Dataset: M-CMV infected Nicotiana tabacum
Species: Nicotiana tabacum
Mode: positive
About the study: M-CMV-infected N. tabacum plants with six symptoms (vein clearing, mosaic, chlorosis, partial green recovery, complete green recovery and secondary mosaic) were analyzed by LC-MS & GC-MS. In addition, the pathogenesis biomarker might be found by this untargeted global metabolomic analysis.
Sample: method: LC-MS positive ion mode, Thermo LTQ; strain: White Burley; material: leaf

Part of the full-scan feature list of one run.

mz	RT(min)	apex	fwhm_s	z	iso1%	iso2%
536.2	4.03	1.4e4	5	-	-	-
313.3	4.04	1.7e4	2	-	-	-
230.2	4.04	1.6e4	2	-	-	-
330.3	4.04	1.5e4	2	-	-	-
524.6	4.04	1.3e4	3	-	-	-
334.3	4.04	1.3e4	2	-	-	-
314.3	4.04	1.1e4	6	-	-	-
476.3	4.05	1.6e4	3	-	-	-
418.5	4.05	1.4e4	3	-	-	-
523.5	4.05	1.2e4	4	-	-	-
481.4	4.06	5.1e4	2	1	31	-
413.4	4.06	2.4e4	6	-	-	-
533.7	4.06	2.1e4	2	-	-	-
475.5	4.06	1.7e4	2	-	-	-
526.3	4.06	1.2e4	3	-	-	-
867.4	4.06	1.1e4	4	-	-	-
95.4	4.06	5.7e4	4	-	-	-
845.5	4.06	5.5e4	2	1	53	22
373.4	4.06	1.7e4	3	-	-	-
519.3	4.06	1.1e4	4	-	-	-
806.4	4.06	1.1e4	3	-	-	-
876.2	4.06	1.1e4	3	-	-	-
340.4	4.07	1.8e4	5	-	-	-
292.2	4.07	1.4e4	6	-	-	-
192.1	4.08	1.9e4	5	-	-	-
534.3	4.08	1.2e4	3	-	-	-
175.1	4.08	1.1e4	15	-	-	-
868.7	4.09	3.5e4	2	1	73	18
308.2	4.09	3.1e4	2	-	-	-
294.2	4.09	2.5e4	2	-	-	-
392.2	4.09	1.9e4	4	-	-	-
404.4	4.09	1.8e4	3	-	-	-
579.1	4.09	1.2e4	4	-	-	-
313.2	4.09	1.3e4	3	-	-	-
607.2	4.10	1.8e4	2	1	34	-
485.3	4.10	1.4e4	3	-	-	-
354.3	4.11	1.4e4	2	-	-	-
843.5	4.12	4.6e4	2	1	45	-
838.2	4.12	4.0e4	2	1	24	-
249.2	4.12	2.1e4	2	-	-	-
235.1	4.12	2.1e4	4	-	-	-
242.2	4.12	1.9e4	5	-	-	-
268.1	4.12	1.8e4	3	-	-	-
269.2	4.12	1.4e4	4	-	-	-
244.2	4.12	4.0e4	2	-	-	-
243.4	4.12	1.7e4	2	-	-	-
292.3	4.13	1.4e4	2	-	-	-
298.3	4.13	1.2e4	2	-	-	-
191.2	4.14	3.5e4	2	-	-	-
94.1	4.14	1.7e4	56	-	-	-
101.0	4.14	1.5e4	19	-	-	-
286.4	4.14	1.4e4	3	-	-	-
577.5	4.14	1.2e4	5	-	-	-
251.2	4.16	1.8e4	3	-	-	-
233.3	4.16	1.7e4	4	-	-	-
330.4	4.17	3.3e4	2	-	-	-
590.6	4.17	2.5e4	2	-	-	-
546.8	4.17	1.1e4	3	-	-	-
553.4	4.18	5.2e4	2	1	50	24
531.3	4.18	3.9e4	2	1	51	-
525.5	4.18	1.7e4	3	-	-	-
294.0	4.18	5.5e4	2	1	32	-
216.2	4.18	4.2e4	3	-	-	-
805.2	4.18	2.1e4	3	1	65	-
299.3	4.18	1.9e4	2	-	-	-
827.5	4.18	1.3e4	4	-	-	-
969.8	4.18	1.2e4	1	-	-	-
333.3	4.18	1.2e4	3	-	-	-
575.7	4.18	1.1e4	2	-	-	-
241.2	4.19	3.4e4	2	-	-	-
805.4	4.19	3.0e4	4	1	46	21
353.3	4.19	2.7e4	3	-	-	-
412.5	4.19	2.6e4	2	-	-	-
389.4	4.19	2.4e4	2	-	-	-
346.4	4.20	3.0e4	2	-	-	-
483.0	4.20	2.5e4	3	1	42	23
606.1	4.20	2.2e4	2	1	36	-
611.5	4.20	1.4e4	3	-	-	-
331.3	4.20	1.3e4	4	-	-	-
505.4	4.20	1.2e4	4	-	-	-
354.4	4.20	1.2e4	4	-	-	-
420.4	4.20	1.6e4	3	-	-	-
363.3	4.20	1.4e4	3	-	-	-
368.3	4.20	1.4e4	8	-	-	-
369.4	4.20	1.4e4	3	-	-	-
207.2	4.21	4.0e4	2	-	-	-
837.2	4.21	2.0e4	3	1	25	29
347.2	4.21	2.0e4	2	-	-	-
380.4	4.21	1.3e4	5	-	-	-
407.3	4.22	4.5e4	2	-	-	-
402.1	4.22	3.3e4	2	1	32	-
218.1	4.22	2.6e4	3	-	-	-
341.4	4.22	1.9e4	5	-	-	-
240.2	4.22	1.7e4	5	-	-	-
536.3	4.22	1.5e4	10	-	-	-
254.2	4.22	1.6e4	6	-	-	-
432.5	4.22	1.4e4	3	-	-	-
97.8	4.23	5.4e4	142	-	-	-
522.3	4.23	1.9e4	3	-	-	-
193.2	4.23	1.7e4	4	-	-	-
